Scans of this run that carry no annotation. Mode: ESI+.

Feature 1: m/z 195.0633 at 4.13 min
mass | Rel. Int.
--- | ---
83.0196 | 69
109.0034 | 51
110.0351 | 308
123.0089 | 154
138.0346 | 1000
195.0632 | 270

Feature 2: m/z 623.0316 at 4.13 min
mass | Rel. Int.
--- | ---
289.9275 | 92
331.9411 | 133
351.9502 | 92
393.9627 | 225
413.9704 | 122
415.9651 | 155
455.9819 | 219
457.9774 | 70
475.9895 | 228
477.9847 | 372
540.0038 | 1000
541.0052 | 89
558.0146 | 355
623.0317 | 839

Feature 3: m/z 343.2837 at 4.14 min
mass | Rel. Int.
--- | ---
95.0456 | 46
109.0653 | 45
110.0346 | 100
120.0467 | 69
169.0800 | 42
200.0664 | 56
240.2112 | 1000
241.2151 | 121

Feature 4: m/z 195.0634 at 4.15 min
mass | Rel. Int.
--- | ---
83.0189 | 77
98.0225 | 46
109.0027 | 42
110.0353 | 319
123.0085 | 151
138.0344 | 1000
195.0632 | 287

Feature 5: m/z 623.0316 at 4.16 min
mass | Rel. Int.
--- | ---
289.9291 | 73
331.9399 | 134
351.9485 | 98
393.9621 | 262
413.9695 | 165
415.9654 | 157
455.9814 | 197
457.9777 | 74
475.9880 | 253
477.9843 | 397
540.0027 | 1000
541.0048 | 107
558.0137 | 363
623.0313 | 930

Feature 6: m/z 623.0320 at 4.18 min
mass | Rel. Int.
--- | ---
287.9314 | 62
289.9289 | 76
331.9412 | 157
351.9491 | 124
393.9617 | 260
413.9686 | 193
415.9634 | 156
455.9819 | 244
475.9892 | 262
477.9846 | 434
540.0029 | 1000
541.0057 | 87
558.0138 | 323
623.0325 | 821

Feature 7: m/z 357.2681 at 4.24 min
mass | Rel. Int.
--- | ---
81.0282 | 293
95.0465 | 299
105.0332 | 330
107.0487 | 406
119.0512 | 434
121.0670 | 447
133.0689 | 518
135.0846 | 610
147.0861 | 501
149.1026 | 316
159.0884 | 294
161.1042 | 1000
175.1217 | 321
357.2692 | 347

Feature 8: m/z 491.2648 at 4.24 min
mass | Rel. Int.
--- | ---
129.0683 | 60
395.2172 | 88
413.2286 | 125
431.2382 | 444
432.2444 | 146
449.2518 | 1000
450.2564 | 335
451.2552 | 55
467.2646 | 80

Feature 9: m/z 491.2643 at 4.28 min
mass | Rel. Int.
--- | ---
70.0218 | 63
110.0358 | 58
120.0458 | 47
195.0675 | 53
395.2170 | 94
413.2287 | 110
429.2018 | 46
431.2391 | 426
432.2402 | 230
433.2407 | 52
449.2500 | 1000
450.2544 | 331
467.2637 | 70
489.3015 | 78

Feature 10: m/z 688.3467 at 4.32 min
mass | Rel. Int.
--- | ---
70.0213 | 58
116.0351 | 80
183.1237 | 540
211.1208 | 491
212.1241 | 71
229.1343 | 135
250.0430 | 62
268.0545 | 281
326.1941 | 154
335.1381 | 1000
336.1400 | 237
363.1338 | 576
364.1381 | 96
460.1899 | 85

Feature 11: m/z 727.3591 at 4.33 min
mass | Rel. Int.
--- | ---
110.0347 | 77
116.0363 | 191
183.1233 | 583
184.1268 | 105
211.1221 | 444
212.1204 | 90
229.1349 | 91
261.0561 | 69
307.0677 | 150
326.1924 | 241
374.1520 | 1000
375.1553 | 355
402.1478 | 437
403.1517 | 160

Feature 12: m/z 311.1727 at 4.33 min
mass | Rel. Int.
--- | ---
84.0415 | 55
98.9377 | 85
111.0112 | 74
153.0274 | 177
155.0535 | 119
167.0335 | 179
181.0972 | 84
185.0449 | 347
186.0485 | 100
191.0826 | 119
209.0944 | 1000
213.0405 | 83
237.0923 | 75
266.1089 | 106

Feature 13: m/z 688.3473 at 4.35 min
mass | Rel. Int.
--- | ---
70.0213 | 140
116.0357 | 135
183.1235 | 685
211.1219 | 535
212.1250 | 129
229.1331 | 218
268.0542 | 368
326.1942 | 138
335.1374 | 1000
336.1396 | 285
363.1345 | 427
364.1372 | 167
428.2058 | 177
686.4039 | 117

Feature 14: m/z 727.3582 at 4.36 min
mass | Rel. Int.
--- | ---
70.0213 | 81
86.0550 | 71
116.0344 | 120
183.1232 | 487
211.1209 | 434
212.1246 | 94
326.1923 | 150
327.1956 | 71
374.1511 | 1000
375.1544 | 300
398.2328 | 206
399.2393 | 86
402.1475 | 272
403.1541 | 86

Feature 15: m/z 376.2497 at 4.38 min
mass | Rel. Int.
--- | ---
125.0372 | 29
126.0217 | 36
208.1216 | 55
209.1059 | 214
218.1069 | 85
219.0909 | 30
275.1595 | 108
292.1866 | 286
293.1714 | 175
294.1732 | 28
302.1715 | 331
303.1751 | 62
358.2371 | 30
376.2492 | 1000

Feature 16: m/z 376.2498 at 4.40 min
mass | Rel. Int.
--- | ---
125.0377 | 61
126.0214 | 36
208.1220 | 70
209.1062 | 251
218.1074 | 108
219.0914 | 35
275.1585 | 157
292.1870 | 363
293.1724 | 201
294.1736 | 30
302.1719 | 401
303.1752 | 79
358.2386 | 34
376.2495 | 1000

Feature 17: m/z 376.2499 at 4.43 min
mass | Rel. Int.
--- | ---
125.0368 | 25
126.0218 | 37
208.1216 | 67
209.1059 | 250
210.1080 | 29
218.1070 | 88
219.0918 | 37
275.1588 | 142
276.1631 | 27
292.1870 | 339
293.1721 | 192
302.1721 | 350
303.1748 | 60
376.2498 | 1000

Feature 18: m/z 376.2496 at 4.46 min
mass | Rel. Int.
--- | ---
98.9370 | 168
110.0355 | 86
130.9685 | 78
195.0668 | 80
209.1061 | 391
218.1072 | 112
219.0922 | 83
251.0631 | 143
275.1588 | 111
292.1876 | 317
293.1745 | 129
302.1706 | 336
303.1760 | 85
376.2505 | 1000

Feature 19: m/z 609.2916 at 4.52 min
mass | Rel. Int.
--- | ---
107.0487 | 45
119.0515 | 595
120.0547 | 61
129.0212 | 65
135.0480 | 247
138.0355 | 86
195.0637 | 1000
196.0658 | 104
437.1872 | 132

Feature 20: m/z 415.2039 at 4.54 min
mass | Rel. Int.
--- | ---
91.0146 | 58
107.0492 | 76
119.0508 | 1000
120.0548 | 123
135.0479 | 140

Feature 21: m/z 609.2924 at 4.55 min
mass | Rel. Int.
--- | ---
107.0495 | 59
119.0507 | 708
120.0521 | 100
135.0485 | 311
138.0350 | 67
195.0634 | 1000
196.0655 | 141
437.1846 | 96
438.1892 | 54

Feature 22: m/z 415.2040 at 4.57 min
mass | Rel. Int.
--- | ---
70.0209 | 50
91.0146 | 81
107.0471 | 67
110.0358 | 112
116.0349 | 42
119.0512 | 1000
120.0537 | 111
135.0480 | 175
154.1301 | 118
210.1988 | 147
211.1996 | 45
299.2149 | 81
353.1864 | 42
371.1971 | 52

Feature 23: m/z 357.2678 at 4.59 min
mass | Rel. Int.
--- | ---
95.0465 | 605
107.0487 | 668
109.0644 | 520
119.0515 | 603
121.0669 | 782
133.0687 | 737
135.0848 | 900
147.0863 | 1000
149.1028 | 621
159.0874 | 434
161.1035 | 928
175.1221 | 578
215.1573 | 464
357.2680 | 797

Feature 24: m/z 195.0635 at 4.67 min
mass | Rel. Int.
--- | ---
83.0193 | 76
109.0034 | 59
110.0349 | 248
123.0085 | 197
138.0346 | 1000
195.0632 | 265

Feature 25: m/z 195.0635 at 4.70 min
mass | Rel. Int.
--- | ---
83.0195 | 61
109.0033 | 55
110.0352 | 234
123.0088 | 171
138.0344 | 1000
139.0371 | 57
195.0641 | 212

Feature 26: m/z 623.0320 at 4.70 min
mass | Rel. Int.
--- | ---
289.9282 | 58
331.9408 | 130
351.9491 | 101
393.9621 | 237
413.9691 | 175
415.9647 | 119
455.9815 | 207
457.9764 | 67
475.9891 | 245
477.9845 | 392
540.0029 | 1000
541.0062 | 102
558.0146 | 322
623.0317 | 900

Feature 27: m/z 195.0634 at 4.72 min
mass | Rel. Int.
--- | ---
83.0192 | 67
98.0222 | 43
109.0039 | 48
110.0352 | 260
123.0087 | 152
138.0345 | 1000
139.0370 | 47
195.0629 | 260

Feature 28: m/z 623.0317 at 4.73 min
mass | Rel. Int.
--- | ---
289.9279 | 74
331.9417 | 114
333.9378 | 54
351.9498 | 92
393.9618 | 246
413.9691 | 143
415.9652 | 129
455.9812 | 205
475.9887 | 214
477.9839 | 379
540.0034 | 1000
541.0067 | 90
558.0150 | 329
623.0318 | 795

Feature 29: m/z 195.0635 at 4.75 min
mass | Rel. Int.
--- | ---
83.0191 | 92
110.0351 | 283
123.0087 | 231
138.0346 | 1000
139.0374 | 53
195.0630 | 233

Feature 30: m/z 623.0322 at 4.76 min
mass | Rel. Int.
--- | ---
289.9277 | 78
331.9416 | 156
351.9465 | 107
393.9630 | 246
413.9690 | 174
415.9658 | 146
455.9815 | 183
457.9764 | 63
475.9886 | 223
477.9841 | 400
540.0028 | 1000
541.0053 | 87
558.0150 | 319
623.0330 | 824

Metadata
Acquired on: impact HD
Study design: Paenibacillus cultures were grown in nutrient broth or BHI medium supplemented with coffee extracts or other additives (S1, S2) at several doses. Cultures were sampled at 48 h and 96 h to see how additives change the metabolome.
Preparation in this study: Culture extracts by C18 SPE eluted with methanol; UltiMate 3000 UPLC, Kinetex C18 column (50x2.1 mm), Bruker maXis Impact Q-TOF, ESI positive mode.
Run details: run type: medium control; material: bacterial culture extract; medium: BHI; time: 96 h
Title: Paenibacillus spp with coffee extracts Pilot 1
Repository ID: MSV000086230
